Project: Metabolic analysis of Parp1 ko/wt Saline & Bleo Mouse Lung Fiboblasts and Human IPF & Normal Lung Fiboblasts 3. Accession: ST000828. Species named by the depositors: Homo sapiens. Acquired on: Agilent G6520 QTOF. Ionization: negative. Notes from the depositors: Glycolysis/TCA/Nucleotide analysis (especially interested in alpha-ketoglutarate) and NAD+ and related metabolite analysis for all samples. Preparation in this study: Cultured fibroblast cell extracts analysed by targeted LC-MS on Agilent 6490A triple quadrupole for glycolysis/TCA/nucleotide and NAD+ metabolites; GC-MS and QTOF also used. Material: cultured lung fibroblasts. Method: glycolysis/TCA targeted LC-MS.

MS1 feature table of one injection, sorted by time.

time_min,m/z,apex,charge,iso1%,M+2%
15.36,257.820,5.9e2,-,-,-
15.37,121.029,8.6e2,-,-,-
15.37,423.096,5.8e2,-,-,-
15.37,292.890,5.1e2,-,-,-
15.37,663.348,4.9e2,-,-,-
15.39,199.804,6.6e2,-,-,-
15.41,581.959,6.9e2,-,-,-
15.41,529.286,5.2e2,-,-,-
15.41,336.894,5.1e2,-,-,-
15.42,709.940,6.3e2,-,-,-
15.42,253.215,6.1e2,-,-,-
15.44,444.241,6.5e2,-,-,-
15.44,311.166,5.4e2,-,-,-
15.46,115.075,1.0e3,-,-,-
15.46,193.053,7.5e2,-,-,-
15.47,1007.985,6.0e2,-,-,-
15.49,292.894,7.5e2,-,-,-
15.49,208.068,5.4e2,-,-,-
15.49,503.271,5.2e2,-,-,-
15.51,209.932,1.0e3,-,-,-
15.54,195.032,1.0e3,-,-,-
15.54,488.282,5.8e2,-,-,-
15.55,489.279,7.9e2,-,-,-
15.55,173.957,7.7e2,-,-,-
15.55,327.016,7.2e2,-,-,-
15.55,145.014,5.0e2,-,-,-
15.57,339.032,9.2e2,-,-,-
15.59,1080.007,7.4e2,-,-,-
15.59,271.157,4.9e2,-,-,-
15.60,1007.995,7.2e2,-,-,-
15.60,292.889,6.6e2,-,-,-
15.60,250.040,6.5e2,-,-,-
15.60,132.995,5.4e2,-,-,-
15.60,253.017,5.4e2,-,-,-
15.60,341.029,4.9e2,-,-,-
15.65,171.136,9.9e2,-,-,-
15.67,199.168,6.5e2,-,-,-
15.67,255.823,5.7e2,-,-,-
15.69,312.907,9.3e2,-,-,-
15.69,503.276,5.9e2,-,-,-
15.70,171.102,1.0e3,-,-,-
15.70,132.897,5.9e2,-,-,-
15.70,306.074,5.4e2,-,-,-
15.72,140.011,1.0e3,-,-,-
15.72,253.218,6.5e2,-,-,-
15.72,757.973,5.5e2,-,-,-
15.74,330.918,8.8e2,-,-,-
15.74,635.353,6.9e2,-,-,-
15.75,233.923,9.5e2,-,-,-
15.77,330.922,7.1e2,-,-,-
15.77,199.804,6.4e2,-,-,-
15.77,271.159,5.5e2,-,-,-
15.77,269.245,5.3e2,-,-,-
15.79,691.977,1.1e3,-,-,-
15.79,1005.969,1.0e3,-,-,-
15.79,209.935,9.8e2,-,-,-
15.79,235.178,7.5e2,-,-,-
15.79,472.248,5.4e2,-,-,-
15.80,299.003,8.3e2,-,-,-
15.80,115.037,4.9e2,-,-,-
15.82,470.259,8.4e2,-,-,-
15.82,310.902,5.5e2,-,-,-
15.82,316.064,5.0e2,-,-,-
15.84,1007.998,5.9e2,-,-,-
15.84,336.897,5.6e2,-,-,-
15.84,257.925,5.1e2,-,-,-
15.85,197.804,1.0e3,-,-,-
15.85,284.263,9.7e2,-,-,-
15.85,253.214,5.8e2,-,-,-
15.87,270.936,8.6e2,-,-,-
15.87,174.987,6.5e2,-,-,-
15.87,157.083,5.1e2,-,-,-
15.89,173.955,9.1e2,-,-,-
15.89,263.053,8.3e2,-,-,-
15.89,116.969,6.8e2,-,-,-
15.89,161.841,5.2e2,-,-,-
15.90,366.883,5.3e2,-,-,-
15.92,250.981,1.1e3,-,-,-
15.92,470.251,7.2e2,-,-,-
15.92,417.071,6.1e2,-,-,-
15.94,263.048,7.6e2,-,-,-
15.94,310.898,5.2e2,-,-,-
15.95,1010.021,4.9e2,-,-,-
15.97,211.931,6.5e2,-,-,-
15.97,162.838,5.9e2,-,-,-
15.97,728.997,5.4e2,-,-,-
15.97,488.280,5.2e2,-,-,-
15.99,195.032,1.0e3,-,-,-
15.99,199.169,5.9e2,-,-,-
16.02,330.921,9.2e2,-,-,-
16.02,1080.016,5.8e2,-,-,-
16.02,299.007,5.3e2,-,-,-
16.04,958.234,8.6e2,-,-,-
16.04,1080.006,6.9e2,-,-,-
16.04,339.032,6.5e2,-,-,-
16.04,187.098,6.4e2,-,-,-
16.04,314.905,5.5e2,-,-,-
16.05,272.882,6.7e2,-,-,-
16.09,173.958,6.9e2,-,-,-
16.09,192.956,6.6e2,-,-,-
